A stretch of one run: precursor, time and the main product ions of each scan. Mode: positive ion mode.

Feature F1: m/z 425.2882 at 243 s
96.093:6 131.086:8 180.015:5 180.996:5 193.014:4 197.001:4 201.092:6 215.090:42 216.034:4 217.101:14 223.120:5 226.020:4 233.150:5 249.104:6 257.167:5 273.097:5 279.108:4 285.242:9 352.037:5 365.207:5 373.101:4 425.287:100

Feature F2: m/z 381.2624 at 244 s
111.080:4 129.069:6 137.059:4 158.073:3 159.079:5 166.003:9 171.061:15 173.077:6 213.958:6 297.102:4 323.059:3 363.229:2 379.108:4 379.269:6 381.261:100

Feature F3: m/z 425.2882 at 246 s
110.094:5 135.043:5 136.925:6 142.943:4 152.077:4 154.932:6 171.064:7 172.945:7 173.084:4 182.037:4 187.150:5 189.161:5 190.950:4 215.089:33 229.162:6 239.124:8 272.118:5 291.267:3 305.099:4 323.113:4 359.152:4 425.290:100

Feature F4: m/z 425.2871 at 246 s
123.045:2 131.973:1 135.119:1 136.919:3 137.098:1 171.067:2 190.949:4 215.094:3 221.159:1 279.184:2 305.109:2 313.221:2 341.131:13 342.123:2 359.137:5 364.137:1 377.163:2 400.114:2 405.309:4 409.753:1 423.288:1 425.288:100

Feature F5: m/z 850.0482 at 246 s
152.038:8 154.994:11 206.010:9 212.916:17 224.178:9 232.906:9 243.919:14 245.937:28 246.919:12 248.911:12 279.950:12 287.089:10 292.922:10 297.936:9 319.935:26 368.896:8 397.207:8 543.996:9 675.997:15 694.008:17 808.005:100 808.995:18

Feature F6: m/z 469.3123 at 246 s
133.066:6 171.062:4 173.086:4 190.951:4 194.033:6 203.122:6 215.085:4 221.119:5 223.962:6 259.114:11 260.148:3 261.141:9 261.983:3 277.173:3 299.232:5 305.195:6 316.989:3 364.263:5 365.257:3 411.331:3 431.310:3 469.313:100

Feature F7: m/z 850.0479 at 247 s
167.936:7 175.975:8 181.971:12 245.933:7 254.971:13 258.228:6 297.160:7 303.940:7 317.943:6 323.244:8 337.172:9 337.952:7 392.810:7 408.938:7 523.966:6 586.931:7 608.075:6 675.988:15 676.979:7 807.999:100 808.988:24 810.008:9

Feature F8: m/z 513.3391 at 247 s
86.098:4 123.116:3 171.064:5 172.124:5 175.870:3 215.091:16 217.111:5 259.111:4 291.237:4 303.142:20 321.214:3 330.968:4 331.261:3 333.170:4 410.290:5 451.228:5 453.913:3 481.090:3 496.927:6 504.902:5 506.562:4 513.341:100

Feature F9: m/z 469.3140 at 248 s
89.066:7 98.972:5 101.059:5 139.037:5 190.960:5 215.092:5 232.966:5 253.224:4 259.111:23 260.115:10 261.145:6 262.138:5 279.129:5 304.230:4 309.135:6 311.105:6 324.012:7 373.099:4 424.299:4 441.177:4 460.325:5 469.311:100

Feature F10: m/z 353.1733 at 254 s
133.065:16 147.985:13 149.123:12 151.006:7 160.024:11 160.993:17 170.015:8 178.987:7 182.999:12 197.012:37 197.992:10 208.145:11 211.029:8 215.021:11 216.032:9 219.011:21 279.232:10 301.049:8 316.064:8 336.072:9 350.661:9 353.176:100

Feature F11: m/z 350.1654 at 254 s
107.064:11 123.022:11 123.045:14 133.067:12 137.060:100 142.078:12 147.118:16 160.028:18 160.992:20 175.115:31 176.117:10 179.001:44 184.009:19 197.014:42 205.133:10 207.136:44 208.143:14 215.026:29 266.086:11 284.098:12 316.055:16 350.162:35

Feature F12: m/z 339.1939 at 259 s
220.013:13 260.058:8 303.226:10 309.302:5 314.108:8 321.182:100 322.189:19 323.178:9 337.102:49 337.161:10 337.194:8 337.235:9 337.660:10 339.199:65

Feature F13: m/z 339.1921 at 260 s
89.059:4 123.042:5 153.080:5 158.032:5 167.949:5 174.041:5 194.993:4 201.022:5 221.092:4 230.209:6 253.264:6 277.036:6 303.680:5 309.114:8 321.182:100 321.231:5 322.186:17 335.225:4 336.029:5 337.104:65 337.242:10 339.189:68

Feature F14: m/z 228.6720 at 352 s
84.958:27 85.101:33 103.006:25 118.064:29 132.063:10 140.105:29 144.054:17 148.945:15 154.118:45 164.117:22 176.025:21 184.957:13 186.011:25 191.080:35 200.136:30 207.144:100 214.152:96 214.263:11 226.078:12

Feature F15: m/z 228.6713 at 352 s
148.954:35 149.126:21 152.068:20 154.108:69 154.966:26 165.135:50 177.065:35 193.125:67 207.091:25 207.142:100 212.142:41 213.164:26 214.152:65 215.030:30 215.165:48 221.265:38 223.139:18

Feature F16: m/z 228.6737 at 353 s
84.955:10 93.028:11 129.973:11 140.098:14 154.113:69 160.006:14 181.156:10 181.967:17 185.110:17 190.045:7 205.944:5 206.762:5 207.144:100 207.771:18 208.909:5 214.158:29 215.161:18 220.085:6 221.094:10

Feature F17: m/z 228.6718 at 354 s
83.084:18 93.071:19 114.063:28 132.069:12 140.094:19 149.077:20 154.113:19 157.995:15 169.083:23 170.092:12 171.095:50 172.075:21 186.107:30 193.127:17 200.136:29 207.144:100 214.158:28 227.131:12

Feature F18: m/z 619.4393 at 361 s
123.055:2 123.082:2 137.055:2 151.040:2 169.032:1 174.123:2 210.925:2 211.981:2 227.926:2 246.917:2 247.200:2 251.098:1 269.945:3 271.954:2 277.008:2 283.081:2 308.155:1 317.177:1 339.175:2 358.184:1 558.027:2 619.440:100

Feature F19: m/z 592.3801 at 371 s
89.060:12 129.068:6 133.978:4 144.085:5 166.084:7 173.098:4 176.870:4 189.028:4 239.086:5 242.190:6 277.100:6 352.231:4 360.821:5 380.019:5 419.231:5 491.263:5 566.143:6 569.308:5 589.400:5 589.428:6 590.566:6 592.383:100

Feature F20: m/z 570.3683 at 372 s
89.061:2 90.065:1 102.069:2 111.071:1 113.052:1 133.085:5 144.077:3 166.092:4 180.103:1 188.104:2 190.117:1 199.118:2 209.077:1 210.116:3 232.134:5 333.186:2 377.217:1 529.761:1 548.364:1 567.863:3 568.377:1 570.367:100

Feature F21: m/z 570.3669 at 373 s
81.068:3 89.061:8 113.137:4 144.076:11 175.145:4 180.051:4 193.080:4 221.139:4 232.132:4 308.732:6 329.160:4 437.243:4 501.063:4 507.533:5 537.319:4 552.426:4 553.938:3 554.358:4 556.845:4 567.900:4 568.358:6 570.372:100

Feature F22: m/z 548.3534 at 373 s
89.057:5 99.118:3 137.099:3 188.103:5 188.126:5 244.124:3 245.943:7 254.136:4 288.147:3 312.128:3 405.174:3 437.239:4 463.202:3 471.981:3 526.337:6 533.773:5 545.329:6 545.388:3 545.860:3 546.352:3 546.388:6 548.351:100

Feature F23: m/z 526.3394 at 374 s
89.053:2 111.072:2 119.085:2 133.085:6 143.001:2 163.031:2 188.100:5 189.038:2 254.148:2 261.008:2 294.217:2 303.813:2 333.071:2 333.177:3 376.217:2 433.951:2 463.253:2 471.325:2 504.326:3 516.330:2 524.301:2 526.342:100

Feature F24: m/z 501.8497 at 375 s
80.948:75 89.060:100 100.119:38 111.080:30 114.054:30 131.070:43 144.076:95 161.100:34 163.154:46 178.108:36 210.109:46 283.175:38 286.278:33 298.994:33 333.186:33 359.244:48 376.003:31 402.777:46 437.238:44 479.827:41 480.806:30 487.296:33

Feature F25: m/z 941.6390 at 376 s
89.058:2 155.056:1 207.096:1 271.081:2 285.276:2 332.200:1 350.020:2 409.207:1 471.340:1 487.314:1 519.255:1 559.307:2 565.121:1 565.164:2 588.217:1 632.477:1 640.348:1 937.693:2 938.678:2 939.396:1 939.691:1 941.643:100

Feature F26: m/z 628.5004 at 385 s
89.050:18 89.063:40 111.120:20 133.088:100 134.086:20 159.093:13 175.122:13 177.109:39 221.140:23 241.245:26 261.104:15 265.152:13 306.872:17 309.127:18 345.699:16 415.251:36 415.285:23 512.663:14 589.438:19 611.467:86 612.435:13 628.506:55

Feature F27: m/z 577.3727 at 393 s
89.058:4 89.966:2 114.135:2 117.090:3 133.088:4 137.110:2 146.093:5 155.098:2 155.180:3 175.101:3 177.115:3 196.991:3 197.111:4 210.115:4 221.139:3 375.194:3 387.231:3 411.161:2 462.515:3 493.959:3 525.301:3 577.372:100

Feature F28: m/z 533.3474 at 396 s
85.103:1 89.060:4 124.080:1 133.087:2 144.077:2 146.094:1 166.089:3 177.113:2 188.105:1 221.151:1 232.132:1 254.141:1 255.080:1 315.241:1 377.210:1 522.368:1 525.278:1 530.352:1 530.839:1 531.340:1 531.378:1 533.349:100

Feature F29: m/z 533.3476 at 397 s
89.054:3 97.100:4 122.062:3 127.145:3 133.086:3 141.163:3 144.077:3 159.102:3 188.102:2 202.106:4 203.986:2 262.121:3 299.867:2 308.185:2 350.191:3 511.826:3 512.337:3 515.396:3 530.389:3 531.353:4 531.670:3 533.349:100

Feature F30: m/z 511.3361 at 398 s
89.058:12 141.023:3 157.100:3 167.067:4 177.108:3 211.120:5 221.125:3 222.155:4 232.129:4 283.255:3 315.338:3 345.278:3 375.818:5 383.123:3 395.170:3 421.130:5 445.798:3 459.394:4 463.843:4 497.324:7 508.836:7 511.337:100

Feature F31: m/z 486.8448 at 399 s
82.945:34 87.042:100 115.070:36 120.093:77 133.082:85 137.099:32 144.081:55 181.085:79 188.104:41 189.039:55 199.020:36 199.124:66 254.139:36 275.078:40 277.095:32 289.167:43 339.260:53 351.315:51 365.148:41 375.160:28 427.358:36 429.282:57

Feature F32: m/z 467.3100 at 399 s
89.061:8 90.066:3 115.075:3 124.083:3 125.083:3 133.086:4 156.187:4 164.147:3 166.093:3 188.103:10 189.109:3 203.022:4 206.126:3 214.114:3 233.110:2 366.139:3 419.232:3 428.363:3 438.247:3 464.311:3 464.391:4 467.310:100

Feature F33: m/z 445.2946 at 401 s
90.064:4 122.103:3 123.042:4 133.086:10 137.059:8 146.089:4 155.100:6 165.091:5 199.118:4 203.188:6 221.139:3 229.082:4 245.227:3 277.094:3 279.120:3 284.165:4 291.347:4 356.146:6 375.197:6 427.351:4 443.292:6 445.296:100

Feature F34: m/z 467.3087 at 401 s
89.053:9 114.970:11 117.088:10 199.025:12 219.169:6 315.113:7 379.161:7 409.189:5 445.800:13 467.314:100

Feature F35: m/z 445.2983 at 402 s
89.058:7 97.104:8 123.083:6 149.103:12 156.997:11 158.967:5 159.115:8 172.083:10 207.168:6 232.970:10 235.202:6 281.163:10 335.309:12 343.211:5 415.733:10 442.950:8 443.094:8 443.198:7 445.294:100

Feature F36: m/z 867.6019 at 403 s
195.019:5 225.114:4 251.994:4 268.018:5 307.114:4 326.063:3 337.110:4 440.192:5 453.173:7 534.350:3 567.734:6 586.070:4 700.991:6 719.699:5 744.998:7 779.548:5 780.537:6 799.568:3 831.077:5 847.631:3 853.492:4 867.604:100

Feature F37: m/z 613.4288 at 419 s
89.047:10 115.074:10 131.063:9 133.982:8 155.169:10 168.087:8 248.826:8 267.125:10 269.277:8 307.112:8 311.281:7 319.160:9 321.231:10 333.237:11 349.200:8 353.156:11 370.218:9 405.325:7 492.868:8 523.299:9 526.196:8 613.425:100

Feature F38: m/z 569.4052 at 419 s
111.081:3 115.072:3 168.184:2 201.137:2 236.080:1 237.052:2 237.109:3 266.258:4 287.147:4 297.950:3 309.265:2 364.267:2 367.166:2 381.200:2 391.364:2 410.182:2 451.268:2 477.110:2 489.419:2 535.402:3 549.489:2 569.403:100

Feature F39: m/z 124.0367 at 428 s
106.007:17 112.039:10 124.038:100

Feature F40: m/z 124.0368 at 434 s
123.091:9 123.935:4 124.038:44 124.085:100 124.111:8

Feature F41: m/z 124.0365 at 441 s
97.022:47 124.036:100

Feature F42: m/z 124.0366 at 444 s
83.063:72 88.004:41 97.011:100 112.962:69

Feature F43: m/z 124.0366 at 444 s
96.056:27 108.952:27 124.034:100

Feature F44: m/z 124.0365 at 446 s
74.940:28 83.060:18 98.004:13 115.961:35 124.039:100

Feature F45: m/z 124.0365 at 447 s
91.663:10 124.036:100

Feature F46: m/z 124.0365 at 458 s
123.080:17 124.019:13 124.036:30 124.086:100

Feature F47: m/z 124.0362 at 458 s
83.057:19 124.037:100

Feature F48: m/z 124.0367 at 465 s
83.061:77 124.039:100

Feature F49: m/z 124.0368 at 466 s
78.999:52 83.060:48 97.007:52 124.033:100

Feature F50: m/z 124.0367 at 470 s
79.996:9 124.036:100

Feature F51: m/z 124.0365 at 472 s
107.063:35 124.035:100

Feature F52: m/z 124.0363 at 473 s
83.060:29 124.036:100

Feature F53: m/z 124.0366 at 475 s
78.994:49 124.039:100

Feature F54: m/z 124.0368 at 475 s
106.016:100

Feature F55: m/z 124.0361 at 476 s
115.965:37 124.036:100

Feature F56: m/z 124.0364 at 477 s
83.062:29 124.036:100

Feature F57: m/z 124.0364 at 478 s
84.051:31 124.037:100

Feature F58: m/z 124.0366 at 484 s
97.026:22 124.038:100

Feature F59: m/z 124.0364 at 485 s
80.063:21 88.008:21 100.006:22 107.014:19 115.973:15 124.036:100

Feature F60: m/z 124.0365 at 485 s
83.061:22 108.064:33 124.037:100

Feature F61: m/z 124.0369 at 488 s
83.059:67 107.061:18 124.036:100

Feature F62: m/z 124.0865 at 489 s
123.081:9 124.035:13 124.087:100

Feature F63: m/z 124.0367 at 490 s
97.026:18 124.037:100
